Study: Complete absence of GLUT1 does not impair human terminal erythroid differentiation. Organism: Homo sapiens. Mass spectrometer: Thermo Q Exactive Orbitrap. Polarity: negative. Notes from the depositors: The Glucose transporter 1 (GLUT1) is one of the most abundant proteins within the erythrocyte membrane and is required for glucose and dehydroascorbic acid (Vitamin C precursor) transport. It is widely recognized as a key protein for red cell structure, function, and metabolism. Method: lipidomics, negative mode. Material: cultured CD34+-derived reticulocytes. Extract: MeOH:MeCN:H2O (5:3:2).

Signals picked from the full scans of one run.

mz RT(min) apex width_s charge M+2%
147.7889 2.14 7.4e4 2 - -
183.0110 2.14 4.3e4 2 - -
691.2176 2.14 3.9e4 19 - -
904.5564 2.14 2.9e4 8 1 -
523.3512 2.14 1.5e4 2 - -
165.8363 2.14 1.4e4 5 - -
455.3380 2.15 6.6e4 3 - -
339.1392 2.15 5.0e4 2 - -
425.1097 2.15 2.3e4 2 - -
249.8918 2.15 1.7e4 11 - -
195.8546 2.15 1.7e4 32 - -
586.1670 2.15 1.6e4 8 - -
347.2592 2.15 1.6e4 2 - -
908.5865 2.15 1.4e4 5 - -
229.1084 2.15 1.3e4 8 - -
388.1580 2.15 1.3e4 3 - -
220.8726 2.15 1.1e4 3 - -
182.9495 2.15 1.1e4 4 - -
250.1447 2.16 1.4e5 3 1 -
608.3572 2.16 7.8e4 2 1 -
300.2625 2.16 3.4e4 10 - -
433.2355 2.16 2.2e4 2 - -
674.2181 2.16 1.2e4 9 - -
151.0389 2.16 1.2e4 5 - -
815.1787 2.16 1.1e4 8 - -
305.2157 2.17 1.1e5 3 - -
567.2965 2.17 1.1e5 6 1 -
557.3498 2.17 5.9e4 2 - -
339.1820 2.17 4.6e4 3 - -
481.2022 2.17 4.6e4 2 - -
215.1284 2.17 1.7e4 61 - -
1177.1780 2.17 1.7e4 43 - -
224.1288 2.17 1.2e4 11 - -
571.2893 2.17 1.4e5 3 1 -
346.1449 2.17 9.7e4 3 1 -
249.1858 2.17 5.4e4 3 - -
263.1653 2.17 4.6e4 3 - -
940.5757 2.17 2.4e4 5 1 -
408.2519 2.17 2.2e4 2 - -
237.1129 2.17 1.6e4 2 - -
203.9994 2.17 1.4e4 8 - -
431.3164 2.18 9.4e4 2 1 -
666.0601 2.18 4.9e4 5 1 -
593.0266 2.18 3.8e4 2 - -
495.2732 2.18 3.3e4 2 - -
809.3912 2.18 2.5e4 2 1 -
277.1445 2.18 1.3e4 16 - -
224.0316 2.18 1.3e4 7 - -
352.1235 2.18 1.2e4 7 - -
267.1714 2.18 1.2e4 8 - -
285.2707 2.18 1.1e4 6 - -
390.2415 2.19 2.1e4 8 - -
340.0957 2.19 1.9e4 2 - -
376.3068 2.19 1.4e4 2 - -
566.3100 2.19 7.4e4 2 - -
613.0326 2.19 3.7e4 3 - -
441.2371 2.19 2.6e4 8 - -
403.1954 2.19 2.2e4 5 - -
460.2449 2.20 1.0e5 7 1 -
265.1809 2.20 3.4e4 3 - -
669.4014 2.20 3.4e4 2 - -
463.2193 2.20 3.2e4 7 - -
624.3150 2.20 2.9e4 3 - -
235.9686 2.20 2.0e4 5 - -
494.1826 2.20 1.8e4 4 - -
415.2701 2.20 1.7e4 2 - -
757.4895 2.20 1.4e4 4 - -
237.9500 2.20 1.4e4 12 - -
201.9054 2.20 1.2e4 3 - -
615.2964 2.21 7.7e4 3 1 -
482.3487 2.21 7.5e4 3 - -
303.2330 2.21 7.3e4 3 - -
552.3307 2.21 5.3e4 5 1 -
220.1463 2.21 2.5e4 3 - -
495.1808 2.21 2.2e4 6 - -
1158.1687 2.21 1.4e4 17 - -
449.3274 2.22 4.3e4 4 - -
515.6807 2.22 2.9e4 7 2 -
476.2195 2.22 1.6e4 3 - -
172.1050 2.22 1.4e4 50 - -
275.1656 2.22 1.4e4 5 - -
438.1771 2.22 1.3e4 4 - -
597.3048 2.23 1.1e5 4 1 -
522.2836 2.23 6.9e4 4 1 -
483.2731 2.23 6.7e4 2 - -
373.0452 2.23 3.5e4 4 - -
166.0394 2.23 3.2e4 2 - -
323.2593 2.23 2.1e4 12 - -
167.0368 2.23 2.0e4 2 - -
150.0080 2.23 1.7e4 2 - -
202.0980 2.23 1.1e4 3 - -
131.0602 2.23 1.1e4 2 - -
179.0553 2.23 1.0e4 4 - -
524.2782 2.23 1.4e5 5 1 -
683.3228 2.23 5.3e4 2 1 -
237.9742 2.23 1.6e4 4 - -
299.2502 2.23 1.5e4 4 - -
1116.2124 2.23 1.4e4 20 - -
307.1947 2.25 7.7e4 3 - -
291.1966 2.25 5.1e4 2 - -
